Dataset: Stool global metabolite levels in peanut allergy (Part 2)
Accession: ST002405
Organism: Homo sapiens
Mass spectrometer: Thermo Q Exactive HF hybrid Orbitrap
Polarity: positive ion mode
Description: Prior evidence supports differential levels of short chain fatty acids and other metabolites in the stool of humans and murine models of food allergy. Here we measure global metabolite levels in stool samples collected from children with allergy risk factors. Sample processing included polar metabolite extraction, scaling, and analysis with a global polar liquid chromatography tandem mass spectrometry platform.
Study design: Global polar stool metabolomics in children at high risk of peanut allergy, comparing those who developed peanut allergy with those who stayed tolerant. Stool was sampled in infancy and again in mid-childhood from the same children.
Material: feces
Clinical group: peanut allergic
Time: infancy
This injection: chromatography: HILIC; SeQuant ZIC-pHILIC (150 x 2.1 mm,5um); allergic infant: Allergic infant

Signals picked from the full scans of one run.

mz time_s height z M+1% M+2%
141.1270 475 3.6e5 - - -
365.1570 475 3.5e5 - - -
407.1827 475 3.4e5 - - -
140.6995 475 2.4e5 - - -
619.3231 475 2.1e5 - - -
141.4337 475 2.0e5 - - -
651.3107 475 1.9e5 - - -
239.1145 475 1.8e5 - - -
100.0762 475 1.8e5 - - -
140.6695 475 1.8e5 - - -
316.1117 475 1.8e5 - - -
74.0606 475 1.7e5 - - -
145.1338 477 7.4e5 - - -
104.0711 477 4.1e5 - - -
171.1132 477 3.9e5 - - -
385.1731 477 3.7e5 - - -
132.0861 477 3.2e5 - - -
141.0058 477 3.2e5 - - -
218.1027 477 3.1e5 - - -
183.0772 477 2.7e5 - - -
372.1742 477 2.0e5 - - -
130.0229 477 2.0e5 - - -
356.1633 477 1.8e5 - - -
354.1758 477 1.8e5 - - -
77.9419 477 1.4e5 - - -
123.0305 477 1.4e5 - - -
426.1960 479 7.1e5 - - -
344.1798 479 6.2e5 - - -
426.2001 479 6.2e5 - - -
159.0769 479 5.1e5 - - -
188.1109 479 4.4e5 - - -
401.2009 479 3.6e5 - - -
191.1029 479 3.5e5 - - -
204.0977 479 3.3e5 - - -
86.0825 479 3.3e5 - - -
486.2558 479 3.0e5 - - -
149.0639 479 2.9e5 - - -
548.2534 479 2.4e5 - - -
190.1080 479 2.0e5 - - -
132.1195 479 1.9e5 - - -
157.0974 479 1.8e5 - - -
316.1155 479 1.7e5 - - -
281.1408 479 1.6e5 - - -
132.0836 479 1.5e5 - - -
121.7814 479 1.2e5 - - -
77.9401 479 1.2e5 - - -
318.1891 480 6.9e5 1 15 39
319.1674 480 5.6e5 - - -
234.1496 480 4.8e5 - - -
225.0989 480 3.1e5 - - -
373.1333 480 2.8e5 - - -
190.0909 480 2.6e5 - - -
399.1851 480 2.1e5 - - -
332.1801 480 1.8e5 - - -
219.1233 480 1.6e5 - - -
365.1532 482 3.6e5 - - -
204.0987 482 2.8e5 - - -
132.4628 482 2.4e5 - - -
187.1172 482 1.7e5 - - -
209.0540 482 1.4e5 - - -
110.0716 482 1.3e5 - - -
325.1823 482 1.2e5 - - -
204.0866 484 6.7e5 - - -
403.1798 484 3.2e5 - - -
403.1841 484 2.9e5 - - -
212.1136 484 2.9e5 - - -
399.1892 484 2.8e5 1 16 -
231.1695 484 2.5e5 - - -
326.1827 484 2.0e5 - - -
190.1071 484 1.9e5 - - -
249.1242 484 1.8e5 - - -
266.1005 484 1.5e5 - - -
455.2112 484 1.3e5 - - -
318.1923 485 5.3e5 1 23 -
173.1289 485 4.6e5 - - -
320.1798 485 2.6e5 - - -
345.2510 485 2.5e5 - - -
287.1340 485 2.4e5 - - -
131.7701 485 2.2e5 - - -
172.0607 485 2.1e5 - - -
132.4354 485 1.8e5 - - -
266.1037 485 1.8e5 - - -
266.1230 485 1.4e5 - - -
90.0919 485 1.3e5 - - -
114.0917 487 5.3e5 - - -
115.0870 487 4.6e5 - - -
132.1178 487 2.9e5 - - -
84.0814 487 2.2e5 - - -
548.2598 487 2.1e5 - - -
215.1396 487 1.4e5 - - -
472.2378 487 1.3e5 - - -
138.1160 488 3.2e5 - - -
84.0451 488 3.1e5 - - -
345.2479 488 2.7e5 - - -
174.1129 488 2.6e5 - - -
257.1114 488 2.5e5 - - -
132.4639 488 2.2e5 - - -
176.1109 488 2.1e5 - - -
197.0904 488 1.8e5 - - -
300.1454 488 1.4e5 - - -
239.0989 490 5.9e5 - - -
208.0632 490 4.9e5 - - -
376.1512 490 4.6e5 - - -
232.1189 490 2.5e5 - - -
336.1236 490 2.5e5 - - -
163.1331 490 2.3e5 - - -
420.2322 490 2.3e5 - - -
249.1220 490 2.2e5 - - -
336.1204 490 2.1e5 - - -
462.1932 490 1.9e5 - - -
766.3503 490 1.8e5 - - -
300.1427 490 1.6e5 - - -
358.1321 490 1.6e5 - - -
354.2829 490 1.6e5 - - -
144.1022 490 1.6e5 - - -
304.1505 490 1.4e5 - - -
405.1963 490 1.3e5 - - -
433.2324 490 1.3e5 - - -
140.0344 491 5.6e5 - - -
268.1051 491 5.2e5 - - -
106.0505 491 5.0e5 - - -
208.0645 491 3.6e5 - - -
341.1435 491 2.7e5 - - -
129.1022 491 2.7e5 - - -
213.1792 491 2.5e5 - - -
123.0407 491 2.4e5 - - -
257.1141 491 2.3e5 - - -
213.0992 491 2.3e5 - - -
81.0535 491 2.2e5 - - -
161.1285 491 2.1e5 - - -
88.0910 491 1.6e5 - - -
269.1255 491 1.6e5 - - -
387.1893 491 1.4e5 - - -
239.1011 493 7.0e5 - - -
106.0504 493 4.2e5 - - -
93.0454 493 3.4e5 - - -
231.1714 493 3.2e5 - - -
138.6614 493 3.2e5 - - -
139.4410 493 2.7e5 - - -
462.1876 493 2.7e5 - - -
387.1843 493 2.6e5 - - -
139.1094 493 2.5e5 - - -
144.9822 493 2.2e5 - - -
149.6223 493 2.1e5 - - -
88.0613 493 2.1e5 - - -
359.2381 493 1.9e5 - - -
287.1609 493 1.5e5 - - -
236.1845 493 1.4e5 - - -
133.0042 493 1.2e5 - - -
102.0556 494 8.0e5 - - -
138.0487 494 4.7e5 - - -
268.1029 494 4.0e5 - - -
161.0552 494 2.7e5 - - -
186.0759 494 2.3e5 - - -
269.1227 494 1.9e5 - - -
232.1166 494 1.9e5 - - -
192.0868 494 1.9e5 - - -
311.1195 494 1.6e5 - - -
139.4103 494 1.5e5 - - -
475.2453 494 1.5e5 - - -
321.1748 494 1.5e5 - - -
86.3655 494 1.2e5 - - -
102.0555 496 5.4e5 - - -
148.0429 496 4.9e5 - - -
93.0451 496 4.6e5 - - -
151.0560 496 4.2e5 - - -
183.0740 496 4.2e5 - - -
155.0690 496 3.8e5 - - -
218.1140 496 3.7e5 - - -
139.0188 496 3.3e5 - - -
95.0611 496 3.1e5 - - -
296.1264 496 2.6e5 - - -
138.9907 496 2.5e5 - - -
205.1506 496 2.5e5 - - -
100.0763 496 2.3e5 - - -
288.1172 496 2.1e5 - - -
131.0898 496 2.1e5 - - -
144.0810 496 2.0e5 - - -
282.1796 496 2.0e5 - - -
321.1786 496 2.0e5 - - -
172.0717 496 1.9e5 - - -
365.1817 496 1.9e5 - - -
88.0915 496 1.8e5 - - -
149.9917 496 1.8e5 - - -
138.6917 496 1.7e5 - - -
468.2800 496 1.6e5 - - -
359.2408 496 1.5e5 - - -
138.0490 498 4.0e5 - - -
441.2318 498 2.8e5 - - -
203.1382 498 2.5e5 - - -
114.0553 498 2.5e5 - - -
150.1248 498 1.7e5 - - -
282.1824 498 1.4e5 - - -
87.0270 498 1.2e5 - - -
187.0718 499 8.1e5 - - -
159.0919 499 3.5e5 - - -
70.0658 499 3.3e5 - - -
365.1464 499 2.3e5 - - -
162.0894 499 2.3e5 - - -
284.1587 499 1.5e5 - - -
74.0607 499 1.4e5 - - -
149.6239 499 1.4e5 - - -
139.4395 499 1.4e5 - - -
315.1166 499 1.2e5 - - -
261.1453 499 1.2e5 - - -
150.0907 501 7.1e5 - - -
146.0813 501 5.9e5 - - -
104.0712 501 5.0e5 - - -
146.0603 501 4.7e5 - - -
109.0638 501 2.5e5 - - -
183.0747 501 2.2e5 - - -
90.0556 501 2.2e5 - - -
384.1858 501 2.2e5 - - -
365.1502 501 2.1e5 - - -
144.1022 501 1.9e5 - - -
235.1178 501 1.8e5 - - -
131.1182 501 1.5e5 - - -
238.0895 501 1.4e5 - - -
850.4286 501 1.3e5 - - -
139.0748 501 1.2e5 - - -
366.1347 502 4.3e5 1 25 -
171.1132 502 4.1e5 - - -
421.1689 502 3.9e5 - - -
158.0683 502 3.8e5 - - -
238.0807 502 3.5e5 - - -
162.0765 502 3.2e5 - - -
355.1226 502 2.5e5 - - -
229.1191 502 1.9e5 - - -
229.1176 502 1.6e5 - - -
74.0971 502 1.5e5 - - -
261.1430 502 1.5e5 - - -
118.0657 502 1.2e5 - - -
360.1378 502 1.2e5 - - -
382.1796 503 7.1e5 1 19 -
366.1307 503 5.7e5 1 19 -
258.1069 503 4.7e5 - - -
377.1649 503 3.2e5 - - -
238.0786 503 2.9e5 - - -
348.1782 503 2.7e5 - - -
252.1101 503 2.6e5 - - -
139.0218 503 2.5e5 - - -
315.1175 503 2.3e5 - - -
263.1046 503 2.1e5 - - -
528.2334 503 1.9e5 - - -
180.1239 503 1.9e5 - - -
355.1266 503 1.7e5 - - -
360.1417 503 1.3e5 - - -
420.1852 503 1.3e5 - - -
164.0922 505 6.8e5 - - -
258.1095 505 4.5e5 - - -
426.1846 505 4.4e5 1 25 -
166.0868 505 3.8e5 - - -
353.1933 505 3.7e5 1 25 -
429.2004 505 3.5e5 1 25 -
348.1744 505 3.1e5 - - -
421.1738 505 2.9e5 - - -
324.1313 505 2.4e5 - - -
262.0841 505 2.1e5 - - -
201.0878 505 1.7e5 - - -
184.0716 505 1.7e5 - - -
373.1590 505 1.6e5 - - -
330.1678 505 1.2e5 - - -
203.1398 507 5.2e5 - - -
429.1954 507 3.7e5 1 24 -
433.1584 507 3.5e5 - - -
217.0241 507 2.9e5 - - -
433.1952 507 2.7e5 - - -
274.1410 507 1.3e5 - - -
403.1844 507 1.3e5 - - -
234.1090 508 7.9e5 1 9 -
352.1252 508 7.0e5 1 19 -
382.1836 508 5.4e5 1 25 -
353.1897 508 5.3e5 1 18 -
278.1218 508 5.1e5 1 19 -
278.1247 508 5.0e5 1 20 -
145.1339 508 4.8e5 - - -
129.1027 508 4.8e5 - - -
227.1143 508 3.7e5 - - -
426.1890 508 3.5e5 1 31 -
433.1541 508 3.4e5 - - -
239.0647 508 3.0e5 - - -
236.1139 508 2.7e5 - - -
263.1073 508 2.5e5 - - -
324.1281 508 2.4e5 - - -
528.2270 508 2.3e5 - - -
316.1733 508 2.2e5 - - -
218.0792 508 1.9e5 - - -
403.1801 508 1.8e5 - - -
262.0868 508 1.7e5 - - -
81.0535 508 1.7e5 - - -
330.1639 508 1.5e5 - - -
196.0604 508 1.3e5 - - -
309.1818 508 1.2e5 - - -
392.1644 510 8.3e5 1 26 -
253.0940 510 6.8e5 1 7 -
234.1075 510 6.7e5 1 10 -
352.1219 510 6.1e5 - - -
433.1904 510 5.2e5 - - -
205.0831 510 4.5e5 - - -
84.0450 510 3.9e5 - - -
248.1117 510 3.6e5 - - -
252.1078 510 3.0e5 1 13 -
236.1117 510 2.9e5 - - -
219.0972 510 2.3e5 - - -
163.1332 510 2.1e5 - - -
214.0912 510 2.1e5 - - -
173.0423 510 2.0e5 - - -
315.1197 510 1.8e5 - - -
188.0919 510 1.7e5 - - -
120.0661 510 1.7e5 - - -
117.0915 510 1.6e5 - - -
160.0608 510 1.6e5 - - -
220.1186 510 1.4e5 - - -
491.2317 510 1.4e5 - - -
296.1221 510 1.3e5 - - -
438.1713 510 1.3e5 - - -
207.0799 510 1.3e5 - - -
424.1947 510 1.2e5 - - -
168.0872 510 1.2e5 - - -
213.1805 511 3.6e5 - - -
239.1247 511 3.5e5 - - -
245.1597 511 3.3e5 - - -
408.2000 511 3.0e5 - - -
213.0688 511 2.8e5 - - -
217.1771 511 2.7e5 - - -
175.0716 511 2.6e5 - - -
248.1139 511 2.1e5 - - -
217.0261 511 2.0e5 - - -
316.1766 511 1.8e5 - - -
239.0625 511 1.8e5 - - -
219.0981 511 1.7e5 - - -
225.0977 511 1.5e5 - - -
261.1077 511 1.3e5 - - -
438.2063 512 8.2e5 1 32 -
253.0921 512 8.1e5 1 6 -
239.1228 512 5.0e5 - - -
168.0659 512 4.2e5 - - -
218.1026 512 3.8e5 - - -
408.1955 512 3.3e5 - - -
203.1395 512 2.3e5 - - -
241.1557 512 2.1e5 - - -
277.1772 512 2.1e5 - - -
173.0426 512 2.0e5 - - -
465.1669 512 1.9e5 - - -
144.9825 512 1.9e5 - - -
412.1906 512 1.9e5 - - -
340.6930 512 1.8e5 - - -
434.2156 512 1.8e5 1 36 -
150.0764 512 1.6e5 - - -
424.1902 512 1.4e5 - - -
722.3434 512 1.4e5 - - -
70.0658 514 3.1e5 - - -
245.1619 514 3.0e5 - - -
96.0451 514 2.8e5 - - -
98.0606 514 1.7e5 - - -
100.0763 514 1.5e5 - - -
219.1241 514 1.3e5 - - -
180.0771 516 7.8e5 - - -
112.0511 516 4.4e5 - - -
222.0370 516 3.4e5 - - -
204.0339 516 3.0e5 - - -
222.1557 516 2.6e5 - - -
373.1879 516 2.2e5 - - -
277.1743 516 2.1e5 - - -
433.2319 516 1.8e5 1 40 -
199.1080 516 1.7e5 - - -
120.0659 516 1.6e5 - - -
340.6977 516 1.4e5 - - -
438.2101 517 7.9e5 - - -
224.1014 517 3.4e5 - - -
433.2269 517 2.8e5 1 26 -
434.2111 517 1.8e5 1 36 -
460.1877 517 1.6e5 - - -
428.2041 517 1.3e5 - - -
310.1497 517 1.2e5 - - -
198.1969 518 5.2e5 - - -
379.1876 518 4.8e5 - - -
226.0827 518 4.3e5 - - -
228.0866 518 4.2e5 - - -
265.0918 518 3.1e5 - - -
164.0669 518 2.9e5 - - -
331.2356 518 2.9e5 1 21 -
441.1956 518 2.4e5 - - -
175.0869 518 2.0e5 - - -
171.1497 518 1.8e5 - - -
245.0815 518 1.8e5 - - -
215.1279 518 1.8e5 - - -
262.1022 518 1.5e5 - - -
441.2008 518 1.4e5 - - -
322.1590 518 1.3e5 - - -
460.1923 518 1.3e5 - - -
272.1251 518 1.2e5 - - -
379.1916 520 3.5e5 - - -
331.2322 520 3.3e5 1 18 -
123.0408 520 2.5e5 - - -
212.0651 520 2.4e5 - - -
275.1250 520 2.2e5 - - -
224.1131 520 2.1e5 - - -
218.1154 520 2.1e5 - - -
188.1053 520 1.4e5 - - -
